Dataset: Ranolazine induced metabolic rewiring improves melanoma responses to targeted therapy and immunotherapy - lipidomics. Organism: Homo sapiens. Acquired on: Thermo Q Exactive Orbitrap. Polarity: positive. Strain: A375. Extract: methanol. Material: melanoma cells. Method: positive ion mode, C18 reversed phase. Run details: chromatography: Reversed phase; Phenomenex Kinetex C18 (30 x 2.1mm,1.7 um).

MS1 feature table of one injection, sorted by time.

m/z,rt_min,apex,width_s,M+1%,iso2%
169.1226,3.64,9.4e4,92,-,-
205.1227,3.64,9.3e4,87,-,-
416.3009,3.64,9.2e4,18,-,-
278.1602,3.64,8.7e4,91,-,-
385.2226,3.64,8.7e4,80,-,-
213.1907,3.64,8.6e4,9,-,-
353.3419,3.64,8.4e4,92,-,-
229.1952,3.66,3.2e5,10,-,-
631.5663,3.66,1.9e5,5,-,-
301.2890,3.66,1.7e5,6,-,-
488.3224,3.66,1.4e5,13,-,-
163.1482,3.66,1.4e5,13,-,-
432.2955,3.66,1.4e5,17,-,-
516.3536,3.66,1.3e5,11,-,-
490.3378,3.66,1.3e5,14,-,-
518.3327,3.66,1.2e5,13,-,-
448.2548,3.66,1.1e5,92,-,-
374.2177,3.66,1.1e5,93,-,-
339.1809,3.66,1.0e5,91,-,-
472.3273,3.66,9.9e4,18,-,-
476.2858,3.66,9.8e4,17,-,-
450.3062,3.66,9.5e4,10,-,-
406.2802,3.66,9.1e4,11,-,-
313.1650,3.66,8.6e4,93,-,-
180.1386,3.66,8.4e4,86,-,-
430.3165,3.66,8.3e4,11,-,-
187.0968,3.66,8.1e4,93,-,-
380.2284,3.66,8.1e4,75,-,-
309.1700,3.66,7.2e4,90,-,-
722.6797,3.68,2.4e5,5,-,-
971.8768,3.68,2.3e5,5,-,-
378.2121,3.68,2.0e5,108,-,-
196.1335,3.68,1.8e5,106,-,-
1323.2536,3.68,1.6e5,5,-,-
362.2177,3.68,1.5e5,105,-,-
195.1019,3.68,1.4e5,110,-,-
476.3220,3.68,1.3e5,15,-,-
304.1759,3.68,1.1e5,104,-,-
175.1120,3.68,1.1e5,95,-,-
402.2851,3.68,1.0e5,20,-,-
227.2065,3.68,8.7e4,13,-,-
446.2748,3.68,8.5e4,20,-,-
434.2755,3.68,8.2e4,20,-,-
434.2391,3.68,8.2e4,87,-,-
446.2388,3.68,8.0e4,66,-,-
191.1069,3.70,2.5e5,98,-,-
139.0755,3.70,2.5e5,110,-,-
565.5561,3.70,2.4e5,5,-,-
179.1069,3.70,2.2e5,115,-,-
171.1018,3.70,2.1e5,111,-,-
251.1645,3.70,1.8e5,106,-,-
197.1175,3.70,1.5e5,106,-,-
141.0912,3.70,1.5e5,115,-,-
157.0862,3.70,1.5e5,113,-,-
213.1124,3.70,1.3e5,107,-,-
139.1119,3.70,1.3e5,107,-,-
311.1857,3.70,1.2e5,106,-,-
376.2329,3.70,1.1e5,110,-,-
295.1908,3.70,1.1e5,92,-,-
269.1387,3.70,1.0e5,97,-,-
265.1437,3.70,1.0e5,97,-,-
253.1801,3.70,9.8e4,105,-,-
136.1123,3.70,9.5e4,88,-,-
408.2236,3.70,9.2e4,91,-,-
397.2224,3.70,8.8e4,25,-,-
323.1857,3.70,8.7e4,66,-,-
221.1176,3.70,8.5e4,93,-,-
410.2394,3.70,8.2e4,65,-,-
332.1707,3.70,7.7e4,68,-,-
169.1702,3.72,2.4e5,100,-,-
211.1331,3.72,2.1e5,112,-,-
256.2638,3.72,2.0e5,84,-,-
181.1225,3.72,1.9e5,110,-,-
267.1594,3.72,1.9e5,104,-,-
392.2283,3.72,1.4e5,111,-,-
1000.9256,3.72,1.3e5,6,-,-
223.1332,3.72,1.2e5,107,-,-
135.0840,3.72,1.2e5,102,-,-
237.1488,3.72,1.1e5,109,-,-
207.1383,3.72,7.8e4,65,-,-
1014.9419,3.74,2.8e5,5,-,-
215.1281,3.74,1.5e5,112,-,-
341.1964,3.74,1.3e5,101,-,-
201.1124,3.74,1.0e5,65,-,-
327.1807,3.74,8.6e4,68,-,-
752.7281,3.76,2.5e5,4,-,-
1016.9561,3.76,1.3e5,5,-,-
301.1650,3.76,1.1e5,100,-,-
318.1916,3.78,1.8e5,108,-,-
269.1751,3.78,1.0e5,95,-,-
255.1230,3.78,8.1e4,70,-,-
315.1808,3.78,7.4e4,66,-,-
464.2500,3.78,5.3e4,61,-,-
263.1645,3.78,5.1e4,60,-,-
369.1914,3.78,5.1e4,69,-,-
327.2171,3.78,4.8e4,63,-,-
337.2013,3.78,4.6e4,61,-,-
336.2020,3.81,2.0e5,104,-,-
211.0969,3.81,6.8e4,66,-,-
273.1336,3.81,6.3e4,64,-,-
